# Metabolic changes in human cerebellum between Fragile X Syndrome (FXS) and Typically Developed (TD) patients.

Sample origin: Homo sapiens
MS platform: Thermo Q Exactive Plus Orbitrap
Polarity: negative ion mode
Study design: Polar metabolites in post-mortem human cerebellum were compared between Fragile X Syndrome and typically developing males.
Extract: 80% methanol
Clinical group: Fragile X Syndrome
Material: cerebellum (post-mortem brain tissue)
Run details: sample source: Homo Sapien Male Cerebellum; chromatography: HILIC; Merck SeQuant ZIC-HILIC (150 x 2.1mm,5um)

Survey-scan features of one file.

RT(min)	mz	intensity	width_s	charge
5.89	130.050	2.2e4	7	-
5.89	99.007	2.2e4	23	-
5.89	94.992	1.9e4	22	-
5.89	187.133	1.8e4	9	-
5.89	152.071	1.8e4	7	-
5.92	90.922	1.3e5	20	-
5.92	116.932	3.0e4	7	-
5.92	199.097	2.4e4	51	-
5.92	136.917	2.2e4	9	-
5.92	144.915	1.8e4	19	-
5.94	187.072	3.1e4	10	-
5.94	113.023	2.9e4	10	-
5.94	250.037	2.2e4	19	-
5.96	121.028	1.8e5	6	-
5.96	126.018	2.7e4	15	-
5.96	190.848	2.6e4	92	-
5.96	147.027	2.3e4	6	-
5.96	133.065	2.0e4	16	-
5.96	183.138	1.9e4	28	-
5.99	192.033	6.3e4	12	-
5.99	144.029	4.0e4	13	-
5.99	302.021	3.7e4	4	-
5.99	159.076	3.0e4	19	-
5.99	270.834	2.4e4	4	-
5.99	179.906	2.1e4	6	-
5.99	96.055	1.9e4	6	-
6.01	164.895	7.0e4	185	-
6.04	87.044	1.3e5	41	-
6.04	91.029	7.2e4	6	-
6.04	206.046	6.8e4	139	-
6.04	245.971	4.6e4	12	-
6.04	97.028	3.2e4	12	-
6.04	138.019	2.1e4	47	-
6.04	127.039	1.7e4	9	-
6.06	156.894	9.3e4	142	-
6.06	194.876	3.0e4	61	-
6.06	224.916	2.6e4	9	-
6.06	122.032	2.5e4	25	-
6.06	183.102	1.8e4	12	-
6.07	338.795	2.2e4	56	-
6.09	216.853	8.0e4	232	-
6.09	209.968	6.1e4	12	-
6.09	126.986	3.9e4	9	-
6.09	119.034	2.9e4	13	-
6.09	220.976	2.2e4	9	-
6.09	337.797	2.2e4	63	-
6.09	172.142	2.2e4	21	-
6.11	116.932	2.9e4	15	-
6.11	116.034	2.7e4	18	-
6.11	82.953	1.9e4	16	-
6.14	84.008	1.9e5	13	-
6.14	189.040	1.8e5	13	-
6.14	82.028	1.7e5	6	-
6.14	91.029	1.4e5	6	-
6.14	92.024	1.4e5	10	-
6.14	131.035	1.4e5	9	-
6.14	150.066	1.2e5	9	-
6.14	157.051	1.1e5	9	-
6.14	124.050	9.8e4	10	-
6.14	138.066	8.2e4	9	-
6.14	107.024	7.6e4	9	-
6.14	95.024	7.0e4	9	-
6.14	125.034	6.7e4	6	-
6.14	114.018	5.5e4	10	-
6.14	149.046	5.3e4	12	-
6.14	134.071	4.3e4	9	-
6.14	152.923	4.3e4	266	-
6.14	94.029	3.9e4	15	-
6.14	113.034	3.5e4	7	-
6.14	160.062	3.3e4	9	-
6.14	116.923	2.8e4	7	-
6.14	165.077	2.7e4	6	-
6.14	115.050	2.5e4	15	-
6.14	127.050	2.5e4	6	-
6.14	96.055	2.4e4	6	-
6.14	108.055	2.3e4	6	-
6.14	152.071	2.3e4	57	-
6.14	193.072	2.2e4	6	-
6.14	207.139	2.0e4	10	-
6.14	241.084	1.9e4	6	-
6.14	179.906	1.8e4	7	-
6.14	339.796	1.8e4	50	-
6.14	312.011	1.7e4	63	-
6.14	288.966	3.5e4	11	-
6.16	148.051	1.5e5	10	-
6.16	120.056	1.3e5	7	-
6.16	136.051	1.3e5	10	-
6.16	134.035	1.3e5	10	-
6.16	171.067	1.1e5	15	-
6.16	133.051	1.1e5	7	-
6.16	130.040	9.7e4	9	-
6.16	122.035	9.6e4	10	-
6.16	186.078	9.3e4	10	-
6.16	175.062	8.7e4	7	-
6.16	105.045	8.7e4	10	-
6.16	118.040	8.4e4	6	-
6.16	283.079	8.4e4	16	1
6.16	162.066	8.0e4	6	-
6.16	147.067	7.1e4	7	-
6.16	110.035	6.9e4	6	-
6.16	189.077	6.1e4	12	-
6.16	108.019	5.9e4	7	-
6.16	198.078	5.7e4	9	-
6.16	177.077	5.6e4	10	-
6.16	187.062	4.9e4	10	-
6.16	111.055	4.7e4	16	-
6.16	152.045	4.4e4	6	-
6.16	144.056	4.3e4	9	-
6.16	146.071	4.3e4	7	-
6.16	173.046	3.9e4	9	-
6.16	146.035	3.7e4	6	-
6.16	161.082	3.6e4	6	-
6.16	97.028	3.5e4	6	-
6.16	97.039	3.5e4	16	-
6.16	213.089	3.5e4	9	-
6.16	202.073	3.4e4	9	-
6.16	100.039	3.4e4	16	-
6.16	190.073	3.3e4	9	-
6.16	210.078	2.6e4	12	-
6.16	216.089	2.6e4	6	-
6.16	200.093	2.5e4	9	-
6.16	164.082	2.5e4	9	-
6.16	151.050	2.3e4	7	-
6.16	183.067	2.3e4	6	-
6.16	119.024	2.3e4	7	-
6.16	174.078	2.2e4	7	-
6.16	230.104	2.0e4	9	-
6.16	212.094	2.0e4	9	-
6.16	93.016	1.9e4	38	-
6.16	203.093	1.8e4	6	-
6.16	146.060	1.8e4	18	-
6.16	82.960	1.8e4	6	-
6.16	126.055	1.7e4	15	-
6.18	118.926	1.4e5	18	-
6.18	120.065	1.1e5	19	-
6.18	151.039	2.4e4	40	-
6.18	327.954	1.7e4	31	-
6.21	121.028	2.0e5	7	-
6.21	90.922	1.4e5	16	-
6.21	243.899	2.6e4	23	-
6.21	230.851	1.7e4	12	-
6.23	163.060	1.6e5	13	-
6.23	340.796	3.9e4	52	1
6.23	110.024	2.7e4	59	-
6.23	164.954	2.6e4	25	-
6.23	216.869	2.1e4	44	-
6.23	262.987	2.1e4	10	-
6.23	244.906	2.1e4	30	-
6.23	217.854	1.8e4	28	-
6.26	162.066	4.5e4	7	-
6.26	121.051	4.3e4	4	-
6.26	214.898	3.7e4	61	-
6.26	74.990	2.1e4	45	-
6.26	242.104	1.9e4	15	-
6.26	219.991	1.9e4	10	-
6.28	189.087	3.2e4	12	-
6.28	250.037	2.6e4	16	-
6.28	170.081	2.3e4	10	-
6.28	155.070	2.1e4	20	-
6.29	243.062	1.5e5	12	1
6.31	84.008	2.0e5	25	-
6.31	162.959	2.9e4	20	-
6.31	150.041	2.5e4	10	-
6.31	174.905	2.2e4	10	-
6.31	101.034	2.1e4	6	-
6.31	99.044	2.1e4	51	-
6.31	230.841	2.1e4	66	-
6.31	280.870	2.0e4	30	-
6.31	334.798	1.9e4	52	-
6.31	377.142	1.7e4	25	-
6.33	115.039	1.2e5	38	-
6.33	165.076	4.1e4	10	-
6.36	116.923	2.9e4	6	-
6.38	165.004	3.4e4	16	-
6.38	153.030	2.4e4	26	-
6.38	127.039	2.0e4	18	-
6.38	230.872	1.8e4	6	-
6.38	115.050	1.8e4	9	-
6.40	185.092	5.1e4	16	-
6.40	113.060	3.5e4	203	-
6.40	97.028	3.4e4	28	-
6.40	213.000	3.0e4	10	-
6.40	186.114	2.7e4	16	-
6.40	207.139	2.1e4	23	-
6.40	113.034	2.0e4	29	-
6.40	362.114	1.8e4	9	-
6.40	138.940	1.8e4	22	-
6.43	152.022	4.6e4	10	-
6.43	248.957	3.6e4	10	-
6.43	147.027	2.9e4	22	-
6.43	236.004	6.8e4	11	-
6.43	251.951	5.9e4	10	1
6.43	247.051	3.4e4	12	-
6.43	325.042	2.2e4	9	-
6.45	214.021	1.3e5	13	-
6.45	173.007	8.5e4	12	-
6.45	268.962	3.1e4	6	-
6.45	143.034	2.7e4	32	-
6.45	290.944	2.5e4	12	-
6.45	224.956	2.3e4	10	-
6.45	146.060	2.2e4	23	-
6.45	224.946	2.1e4	3	-
6.48	118.926	1.5e5	25	-
6.48	112.984	7.8e4	294	-
6.48	191.019	3.5e4	13	-
6.48	252.950	2.1e4	10	-
6.50	136.051	7.3e4	7	-
6.50	91.029	7.2e4	9	-
6.50	131.035	6.8e4	4	-
6.50	121.051	5.3e4	6	-
6.50	186.078	5.3e4	6	-
6.50	122.035	5.0e4	7	-
6.50	105.045	4.3e4	12	-
6.50	124.050	4.0e4	9	-
6.50	108.019	3.8e4	13	-
6.50	190.001	3.7e4	10	-
6.50	116.923	3.2e4	9	-
6.50	187.061	2.9e4	6	-
6.50	110.035	2.7e4	15	-
6.50	111.055	2.1e4	9	-
6.50	201.077	2.0e4	15	-
6.50	82.953	1.9e4	26	-
6.50	100.003	1.8e4	16	-
6.50	218.969	1.7e4	6	-
6.53	100.932	3.8e4	13	-
6.53	286.025	1.9e4	12	-
6.55	152.995	9.0e4	12	-
6.55	117.074	5.4e4	13	-
6.55	233.992	2.2e4	12	-
6.55	215.997	2.0e4	7	-
6.55	273.985	1.7e4	10	-
6.57	192.911	5.1e4	60	-
6.57	182.854	2.8e4	102	-
6.57	216.013	1.8e4	9	-
6.60	156.920	4.5e4	140	-
6.60	116.923	3.0e4	6	-
6.60	305.972	2.1e4	27	-
6.62	120.065	1.0e5	26	-
6.62	188.939	2.7e4	42	-
6.62	226.844	2.4e4	6	-
6.62	174.905	2.3e4	22	-
6.62	109.941	2.1e4	23	-
6.65	282.084	4.4e4	14	1
6.65	200.173	2.3e4	12	-
6.65	124.000	2.1e4	20	-
6.65	126.055	1.8e4	23	-
6.65	213.113	1.7e4	10	-
6.67	115.039	1.2e5	9	-
6.67	213.149	3.1e4	45	-
6.67	186.114	1.9e4	18	-
6.70	143.915	1.5e5	83	-
6.70	94.029	2.3e4	10	-
6.70	110.975	2.2e4	23	-
6.70	244.875	2.2e4	9	-
6.70	170.081	1.9e4	23	-
6.72	131.034	8.3e4	7	-
6.72	130.040	7.0e4	10	-
6.72	91.029	6.7e4	10	-
6.72	118.040	5.8e4	9	-
6.72	146.071	3.0e4	9	-
6.72	187.061	3.0e4	13	-
6.72	162.959	2.2e4	10	-
6.72	237.091	2.0e4	20	-
6.72	242.104	2.0e4	3	-
6.75	160.892	1.0e5	316	-
6.75	145.061	2.4e4	12	-
6.75	164.954	1.9e4	23	-
6.75	100.003	1.8e4	15	-
6.77	105.018	7.3e4	6	-
6.77	219.991	2.9e4	23	-
6.77	231.976	2.7e4	12	-
6.77	156.066	2.0e4	19	-
6.77	279.099	1.9e4	15	-
6.77	337.050	1.9e4	15	-
6.77	187.985	1.8e4	7	-
6.77	227.103	1.9e4	12	-
6.79	179.055	1.2e5	12	-
6.79	99.924	1.0e5	99	-
6.79	245.114	5.4e4	15	-
6.79	196.903	3.1e4	64	-
6.79	201.113	1.9e4	29	-
6.82	84.008	1.8e5	7	-
6.82	118.926	1.3e5	7	-
6.82	115.039	1.2e5	13	-
6.82	242.041	4.2e4	11	-
6.82	269.024	2.7e4	15	-
6.82	236.002	2.5e4	7	-
6.84	105.018	1.2e5	7	-
6.84	101.023	6.7e4	66	-
6.84	218.022	4.1e4	12	-
6.84	297.987	3.3e4	10	-
6.84	187.108	2.8e4	12	-
6.84	319.984	2.4e4	12	-
6.84	74.992	2.4e4	39	-
6.84	93.016	2.3e4	4	-
6.84	183.102	2.3e4	51	-
6.84	136.996	2.2e4	58	-
6.84	200.173	2.2e4	51	-
6.84	139.006	2.2e4	42	-
6.84	233.983	1.9e4	4	-
6.84	265.044	1.9e4	10	-
6.85	297.977	2.5e4	12	1
6.87	107.035	1.9e5	10	-
6.87	162.893	1.5e5	234	-
6.87	202.048	1.4e5	12	-
6.87	254.015	7.8e4	57	-
6.87	149.044	5.1e4	12	-
6.87	91.029	4.3e4	9	-
6.87	253.997	4.2e4	10	-
6.87	391.155	3.8e4	11	1
6.87	121.051	3.6e4	12	-
6.87	319.969	2.7e4	12	-
6.87	279.992	1.8e4	6	-
6.87	108.019	1.8e4	12	-
6.87	214.056	1.7e4	6	-
6.89	250.986	1.2e5	10	-
6.89	186.078	4.7e4	6	-
6.89	122.035	4.6e4	10	-
6.89	189.077	3.0e4	13	-
6.89	175.062	3.0e4	9	-
6.89	258.015	2.4e4	12	-
6.89	107.024	2.4e4	6	-
6.89	110.035	2.3e4	7	-
6.92	101.059	1.4e5	92	-
6.92	199.097	3.0e4	121	-
6.92	272.883	2.7e4	28	-
6.92	183.138	2.1e4	101	-
6.92	141.055	1.9e4	9	-
6.92	216.099	1.8e4	13	-
6.92	126.055	1.8e4	9	-
6.92	259.130	1.8e4	15	-
6.92	127.039	1.7e4	20	-
6.94	92.928	1.2e5	6	-
6.94	136.918	3.2e4	67	-
6.94	189.131	2.0e4	7	-
6.94	228.099	1.7e4	9	-
6.96	160.948	4.7e4	70	-
6.96	283.069	2.5e4	9	-
6.96	111.055	2.0e4	18	-
6.99	100.984	1.7e5	162	-
6.99	128.034	1.1e5	6	-
6.99	85.998	8.4e4	6	-
6.99	110.999	4.5e4	70	-
6.99	162.913	2.6e4	39	-
6.99	105.988	2.5e4	7	-
6.99	243.899	2.1e4	3	-
6.99	197.154	2.0e4	6	-
7.01	118.926	1.5e5	10	-
7.01	97.028	3.4e4	9	-
7.01	172.105	2.6e4	66	-
7.01	166.956	2.6e4	64	-
7.01	122.032	2.3e4	58	-
7.01	184.061	1.9e4	20	-
7.01	138.019	1.8e4	20	-
7.01	133.065	1.8e4	32	-
7.04	195.905	1.3e5	151	-
7.04	115.039	1.2e5	23	-
7.04	143.034	2.5e4	34	-
7.04	256.862	2.4e4	34	-
7.04	174.905	2.2e4	35	-
7.04	146.060	2.0e4	19	-
7.04	417.083	2.0e4	62	-
7.04	168.910	2.0e4	23	-
7.04	132.029	1.8e4	7	-
7.06	283.079	9.1e4	13	1
7.06	116.931	6.7e4	6	-
7.06	175.072	4.1e4	25	-
7.06	116.923	3.2e4	6	-
7.07	272.019	1.9e4	34	-
7.09	122.966	4.5e4	105	-
7.09	183.967	4.2e4	203	-
7.09	230.851	2.2e4	12	-
7.09	187.133	2.0e4	15	-
7.11	107.049	2.7e4	29	-
7.11	213.143	1.9e4	59	-
7.14	222.098	5.6e4	10	-
7.14	162.066	3.4e4	20	-
7.14	228.932	2.6e4	31	-
7.14	108.019	2.3e4	16	-
7.14	220.887	2.0e4	10	-
7.14	150.001	1.8e4	9	-
7.16	107.035	2.0e5	12	-
7.16	138.909	6.2e4	105	-
7.16	131.034	5.4e4	13	-
7.16	133.051	5.2e4	10	-
7.16	130.040	5.1e4	10	-
7.16	122.035	4.8e4	12	-
7.16	121.051	4.5e4	10	-
7.16	118.040	3.3e4	12	-
7.16	175.062	3.0e4	10	-
7.16	144.056	2.7e4	7	-
7.16	187.061	2.7e4	15	-
7.16	198.078	2.6e4	9	-
7.16	110.035	2.5e4	10	-
7.16	146.035	2.2e4	6	-
7.16	177.077	2.1e4	10	-
7.16	166.858	2.1e4	13	-
7.16	186.114	1.8e4	13	-
7.18	383.115	6.5e4	10	-
7.18	182.864	3.6e4	41	-
